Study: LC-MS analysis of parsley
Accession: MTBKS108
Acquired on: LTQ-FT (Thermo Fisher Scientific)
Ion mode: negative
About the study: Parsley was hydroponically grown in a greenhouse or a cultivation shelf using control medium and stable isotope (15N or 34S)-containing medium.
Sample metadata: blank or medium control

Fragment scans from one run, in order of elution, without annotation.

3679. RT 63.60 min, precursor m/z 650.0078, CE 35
strong (>30%): 604.0405
medium (5-30%): 630.3203 631.4798 212.8379 562.8475 421.2139 520.4440 561.6161 545.4595 523.7940 577.6043 565.0342 537.8771 297.3580 582.3506 554.3105
weak (<5%): 606.4825

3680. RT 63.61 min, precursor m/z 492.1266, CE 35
strong (>30%): 445.4201 456.2372 454.2273
medium (5-30%): 446.4967 473.9123 473.2985
weak (<5%): 243.1175 287.2148 430.4564 401.3974 477.3284 143.0805 301.8136 447.4732 406.8201 448.1008

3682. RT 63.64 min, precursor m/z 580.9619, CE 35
strong (>30%): 534.7657 563.1887 562.3218 535.7925 430.9655 536.7031 561.3207 428.0695 168.9643 218.9074
medium (5-30%): 548.6671 194.2161 367.4314 491.1657 331.0501 369.1993 281.0031 484.2227 422.7030 468.1833 552.6423 482.1744 383.4741 544.3719 434.7202 243.2855 527.3593 480.7864 272.8907 381.1876 513.2845

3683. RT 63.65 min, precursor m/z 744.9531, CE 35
strong (>30%): 681.0555 507.5012
medium (5-30%): 508.4845 279.1100 699.7829 416.3198 415.0742 647.5355
weak (<5%): 724.9446 280.1671 730.7331 694.2389 735.9330 676.6557 675.8544 673.9123 465.2456 509.8235 392.3093 721.7565 708.2943

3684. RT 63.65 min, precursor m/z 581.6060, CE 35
strong (>30%): 563.3466 564.0842 535.2360 485.1782 397.4368 519.4131 501.4722 520.1194
medium (5-30%): 322.2687 391.1649 381.0123 493.2365 425.3165 331.0920 427.2832 169.0373 547.4853 521.6651 542.9236 268.9369 505.3504 561.0253 545.0620 532.1675 512.9102 319.0842 490.8943

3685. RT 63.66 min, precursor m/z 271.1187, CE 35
strong (>30%): 253.2590 227.1206
medium (5-30%): 209.0108 225.1268 255.1959 211.1141 183.0744 184.9115 144.8135 131.1318
weak (<5%): 204.9789 197.1412 244.8111 155.2047 141.0711 152.8824 111.0007 229.2349 243.2358 230.1228 269.2640 151.0883 100.9690

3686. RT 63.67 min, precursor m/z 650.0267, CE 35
strong (>30%): 604.1097 631.4947
medium (5-30%): 581.2644 614.2160 544.6473 571.5537 610.0721 605.7266 554.5472 379.0410 577.3552 604.7166 401.4113 627.6182 589.4252 409.0538 606.5138 531.1891 449.8946 507.1938 560.6536
weak (<5%): 285.1038 618.0571 426.0685 487.3111

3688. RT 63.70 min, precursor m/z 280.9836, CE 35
strong (>30%): 237.1057 265.0925 263.0843
weak (<5%): 239.1223 253.0023 224.1054 235.0315 241.0709 274.9974 219.0833 221.0994

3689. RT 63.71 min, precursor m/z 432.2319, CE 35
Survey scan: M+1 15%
strong (>30%): 261.2394 187.0934 262.1674 188.1648
medium (5-30%): 414.0923 388.1624 413.3251 394.0790 385.8997 297.3499 406.1126 396.3790 429.8954 415.0955
weak (<5%): 358.2558 411.8911 427.2712 345.8523 352.2364 402.4932 258.3094 342.9283 375.0827 215.0538 124.9927 221.8687 367.0589 362.1253

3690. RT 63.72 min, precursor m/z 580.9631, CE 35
strong (>30%): 534.8919 562.2232 268.9584 281.0515 385.3332 537.1815 552.3925 248.0228 393.3807
medium (5-30%): 380.9752 331.1118 431.1946 409.8861 537.8297 483.1298 273.3230 451.1199 484.3749 467.0538 563.3626 485.5686 319.0892 491.5084 394.1341 323.0156 560.3081 407.1461 501.3889 523.4167 287.2073 219.9205 561.1031 284.2621 406.2915 192.9049 535.7991

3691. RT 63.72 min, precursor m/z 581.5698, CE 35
strong (>30%): 563.0491 527.5038 535.2211 431.2615 331.2569 538.4850 490.0463 301.2090 521.3934 501.6505 380.9089 281.0811 522.3792 453.8218
medium (5-30%): 496.8107 551.0973 469.5347 445.0429 418.0544 275.2052 409.4896 490.8365 523.2023 519.3821 459.5567 339.1868 510.0754 564.2979 553.0727 396.2462 483.1797 550.0788 564.9598 237.0572 223.1032 518.3271

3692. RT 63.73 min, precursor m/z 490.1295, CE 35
strong (>30%): 454.2469
medium (5-30%): 470.3672 446.3388
weak (<5%): 472.2226 469.5695 443.9777 455.3056 211.0931

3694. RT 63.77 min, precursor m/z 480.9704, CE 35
strong (>30%): 330.9456 435.2464 281.1186 463.1233 437.0214 218.8491 349.8932 421.2790
medium (5-30%): 253.2763 333.0948 444.3292 443.2344 436.0959 353.1392 319.1654 394.7558 445.3039 274.1783 432.8150 461.4775 293.1602 366.1475 451.9211 290.9134 179.1617 369.1762 419.4445 220.9606 317.3360 166.8698 169.0880 310.2543 480.9649 211.0005 234.0617 245.2070

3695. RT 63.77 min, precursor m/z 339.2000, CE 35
strong (>30%): 321.2396 183.0904 197.0836 295.1117
medium (5-30%): 323.2342 210.9304 279.0128 169.9340 311.2031 269.1252
weak (<5%): 293.8846 271.2156 184.2114 253.2696 224.9805 249.1644 202.7858 274.2347 324.2846

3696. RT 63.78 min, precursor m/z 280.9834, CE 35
strong (>30%): 237.1336 265.1086 263.1960
weak (<5%): 235.1910 236.0546 97.0364 170.0545 223.0856 252.1702 211.1303 219.0403 276.9794

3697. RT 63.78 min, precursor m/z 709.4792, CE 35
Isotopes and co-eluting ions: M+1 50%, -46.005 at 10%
strong (>30%): 279.3217 280.3075
medium (5-30%): 663.6408 677.8786 523.4407 702.9890 566.2083 597.7812 595.9142 454.4635 693.8213 358.2535 625.2206 645.8942 692.2473 447.4233 378.0742
weak (<5%): 689.7420 448.0529 664.2772 673.8790 690.7798 652.7189

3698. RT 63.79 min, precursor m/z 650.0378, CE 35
strong (>30%): 604.2929 603.4521 632.0862
medium (5-30%): 531.2598 630.3879 509.0029 626.5084 560.1627 562.2130 395.4183 484.4752 623.6235 568.8281 566.4123 548.2884 373.7293 497.2558 405.1870 407.9144

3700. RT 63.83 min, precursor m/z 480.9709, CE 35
strong (>30%): 281.1171 463.2042 331.1248 462.2582 418.3746 437.3379
medium (5-30%): 419.2761 168.8644 435.3539 401.3419 417.2987 472.2863 413.2869 219.0086 391.3338 234.9543 272.7970 434.7361 209.8979 310.9696 444.1084 461.3275 231.0069 182.8877
weak (<5%): 309.0067 423.0941 308.2482 441.3012 262.1336 463.9582 282.0775 451.2814

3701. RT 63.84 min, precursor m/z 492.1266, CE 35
strong (>30%): 445.3091 456.2296 446.2640 454.1992
medium (5-30%): 474.4921 429.0288 423.9439 448.3972 472.0714 371.1031
weak (<5%): 455.4948 293.1265 440.2563 482.5039 411.3047 369.2500 361.9993 203.1188 283.3155 473.3893 440.9208

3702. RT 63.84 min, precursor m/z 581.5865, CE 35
strong (>30%): 281.0211 545.0085 564.1129 319.1262 484.3091 560.8422 533.0470 542.2279
medium (5-30%): 269.0438 492.2159 380.9222 537.2626 265.2296 546.0491 538.2833 367.2120 507.3866 489.7965 562.7432 336.2460 295.9319 509.1394 461.3021 168.8489 485.2781 459.9709 521.1454 543.6115 375.1966 331.2214 541.1268 549.4404 436.9614 535.4693 495.1235 332.0673

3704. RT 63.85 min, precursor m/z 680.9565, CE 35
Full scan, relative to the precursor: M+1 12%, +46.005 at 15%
strong (>30%): 634.2845 635.0367 663.2050 321.2481 630.2731 481.0693 617.7297 635.6757 218.9235
medium (5-30%): 281.1688 648.3752 666.2508 424.1004 663.8348 279.0694 520.4443 561.4451 460.9885 661.2081 591.4932 269.1931 652.3491 660.5071 437.2198 544.1566 600.6548

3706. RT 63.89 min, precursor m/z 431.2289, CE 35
strong (>30%): 261.2081 187.1274 168.9774
medium (5-30%): 413.1798 386.9738 281.0632 125.0322 385.4005 229.2840 421.7416 341.2724 363.1534 199.0511 401.3797 389.1425 231.0187 393.4856 344.0367 170.0973 371.0684 414.3863
weak (<5%): 313.3545 403.4136 395.3656 372.9968 243.1133 384.4401 328.9619 343.3931 391.1535 280.3000 325.0843 354.9801 415.2219 396.0694 369.9348

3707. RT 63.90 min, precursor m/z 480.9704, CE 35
strong (>30%): 331.0554 281.0149 445.3003 434.9556 245.1305 437.1900 462.5377
medium (5-30%): 413.1360 358.8949 423.7281 463.3170 447.0229 375.3448 169.1180 306.9846 457.2789 367.1183 327.2204 332.1743 471.9543 273.2836 229.2892 391.1292 153.1237 336.0712 405.1473 340.1399
weak (<5%): 417.1404 461.2838

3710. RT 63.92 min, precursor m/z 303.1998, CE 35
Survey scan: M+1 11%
strong (>30%): 285.2973
weak (<5%): 259.1775

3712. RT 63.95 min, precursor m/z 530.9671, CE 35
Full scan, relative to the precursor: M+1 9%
strong (>30%): 486.8382 381.1899 281.0682 331.1884 512.2979 485.9630 507.2584 484.1670
medium (5-30%): 513.3443 516.2006 491.2584 403.4078 243.1306 525.1809 483.2144 168.8990 377.4329 434.2974 493.1755 459.6729 401.3873 484.7975 441.1104 463.1502 466.6899 511.2441 468.2274 332.9418 362.3494 435.2010 438.4683 218.9251 283.0346 285.0640 358.3712 469.3947

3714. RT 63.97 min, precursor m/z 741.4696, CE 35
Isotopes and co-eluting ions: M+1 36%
strong (>30%): 505.2772
medium (5-30%): 723.3965 277.2769 637.1674 617.2294 553.6827
weak (<5%): 661.4567 697.2309 631.9709 279.1519 681.0145 695.1177 656.9905 631.1643 541.1085 649.9761 658.3262 601.1069

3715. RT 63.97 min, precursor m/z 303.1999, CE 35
strong (>30%): 285.2377
weak (<5%): 258.9620 241.1963

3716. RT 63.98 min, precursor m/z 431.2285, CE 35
strong (>30%): 261.1232 280.9347 186.9543 168.8998 412.4046 385.1168
medium (5-30%): 413.1724 313.3482 387.0981 335.2303 362.8918 371.1438 377.3421 125.1237 245.0926 401.3090 229.2826 359.1878 366.1711 391.3398 257.0726 311.0438 225.1981 238.9427 415.2166 367.3721 413.9892 393.2577 275.3024 231.1674 404.2843 351.2357 143.0593 411.0704 250.0376 403.2294

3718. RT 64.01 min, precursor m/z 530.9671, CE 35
strong (>30%): 512.3343 513.2073 331.2777 281.0748 361.3421 485.0596 403.3246 487.3918 375.2300 459.1210 338.9859
medium (5-30%): 218.8560 269.0787 239.1744 495.0382 468.2928 283.8199 379.1409 418.2819 466.8948 170.0920 282.1570 457.0815 340.0693 433.7377 382.8221 271.2684 316.6962 511.2827 473.3038 244.1899 374.2964 345.3877 486.3002 380.9679 273.1406

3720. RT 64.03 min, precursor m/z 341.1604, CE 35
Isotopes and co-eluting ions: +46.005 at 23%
strong (>30%): 323.3127 296.9904 279.3117 112.9523
medium (5-30%): 341.1625 295.0785 196.9107 184.0281 182.8807 313.2032 253.2975 305.3573 200.0817 138.8474 184.8586 283.1491 265.0654
weak (<5%): 244.0540 254.9002 332.0944 324.2961 261.1086 209.0850 145.1690 178.9449 155.0979

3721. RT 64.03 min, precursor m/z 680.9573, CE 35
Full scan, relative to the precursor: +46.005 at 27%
strong (>30%): 576.1586 636.9763 424.0049 481.1227 536.7502 663.1518 480.5188 660.6370 633.7429 279.8831 445.2367 549.3121
medium (5-30%): 609.5418 381.1247 427.0270 395.3878 255.0985 479.2437 431.3868 611.9545 671.9571 565.1898 620.5328 379.0850 494.5237 661.8228 331.0472 429.3036 595.0279 634.7043 644.1918 601.0833 617.6874 465.4588

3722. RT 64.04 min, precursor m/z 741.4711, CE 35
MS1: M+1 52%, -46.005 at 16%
strong (>30%): 505.3297
medium (5-30%): 277.3464 487.3225 695.1238 673.1254 667.1949 697.7123
weak (<5%): 723.1516 656.9566 696.7243 712.8876 255.2965 665.9395 663.3744 681.0917

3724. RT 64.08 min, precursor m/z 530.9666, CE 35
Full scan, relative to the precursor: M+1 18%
strong (>30%): 513.0671 331.1337 281.1122 485.7104 471.4106 462.8234
medium (5-30%): 511.1045 434.3782 286.1696 486.9287 374.9491 325.3284 479.1200 227.2772 413.0457 301.2955 484.2143 403.2484 467.3826 499.4594 466.7632 440.6648 411.2212 494.1074 472.1255 473.3627 385.1933 168.9677 317.2775 503.3094 459.4828 339.3144 433.0478 358.9301 313.3662 332.0469

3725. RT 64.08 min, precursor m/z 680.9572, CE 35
strong (>30%): 467.0786 439.2098 398.9139 634.8591 641.0928 581.2870 663.6481 645.4720 269.3279 281.0837 660.9246 591.3123 588.5411
medium (5-30%): 419.1497 350.1696 672.2022 331.0743 662.3128 545.9926 650.6767 251.3042

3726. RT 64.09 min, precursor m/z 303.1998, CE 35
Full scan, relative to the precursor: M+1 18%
strong (>30%): 285.1529
weak (<5%): 287.1676

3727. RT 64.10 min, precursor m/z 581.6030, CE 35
strong (>30%): 563.5172 564.6413 537.6885 534.9081 501.1747 512.0840 536.2300 554.2285 431.3107
medium (5-30%): 572.2678 519.4703 464.2140 381.2762 535.5565 489.4299 518.8683 513.4819 559.2482 533.0938 496.7684 515.2612 269.1219 445.1354 169.0158 473.3976 543.7949 546.4970 197.0078 435.1504 345.4022 406.9833 540.9597 366.8835 375.2558

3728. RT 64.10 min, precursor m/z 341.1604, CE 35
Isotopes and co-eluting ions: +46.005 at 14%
strong (>30%): 323.2812 297.2238
medium (5-30%): 325.3696 112.9718 279.1147 321.3970 295.0489 305.3568 198.9674 295.9406
weak (<5%): 184.0569 304.7003 299.0799 272.8531 157.9052 269.2187 281.2547 298.1875 225.2725 313.1458 244.9750 335.1946 150.9356 241.0467 283.2141 183.0104 285.0086

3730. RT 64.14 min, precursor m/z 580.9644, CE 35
strong (>30%): 534.6105 562.7253 380.9947 478.5771 511.7914
medium (5-30%): 460.7294 492.2137 281.0620 550.6893 371.1160 446.0457 367.2479 565.9366 563.3394 431.2748 536.7559 518.5911 354.6990 399.1635 501.3069 537.3687 512.8736 484.1270 544.3903 507.2785 235.0013 221.8114 379.7571 168.9622 483.4403 394.4371 331.2341 509.2814 560.1879 545.2708

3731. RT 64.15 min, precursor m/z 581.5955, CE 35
strong (>30%): 535.1950 545.7784 564.3336 331.1614 501.1898 537.2846 514.1916 476.1585 552.4678
medium (5-30%): 317.2832 318.9459 269.9023 527.5859 281.0359 396.2726 538.0365 508.4052 523.2828 571.9460 223.1995 560.9260 381.3234 521.1458 168.9269 479.0604 467.1916 533.2738 177.0421 512.7741 439.1688 218.9155 517.6964 536.1380 382.2559 517.0492 251.1647

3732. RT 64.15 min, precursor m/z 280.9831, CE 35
strong (>30%): 265.1528 263.1102 236.9352
medium (5-30%): 239.0830
weak (<5%): 234.2437 221.0154 203.8327 238.0073
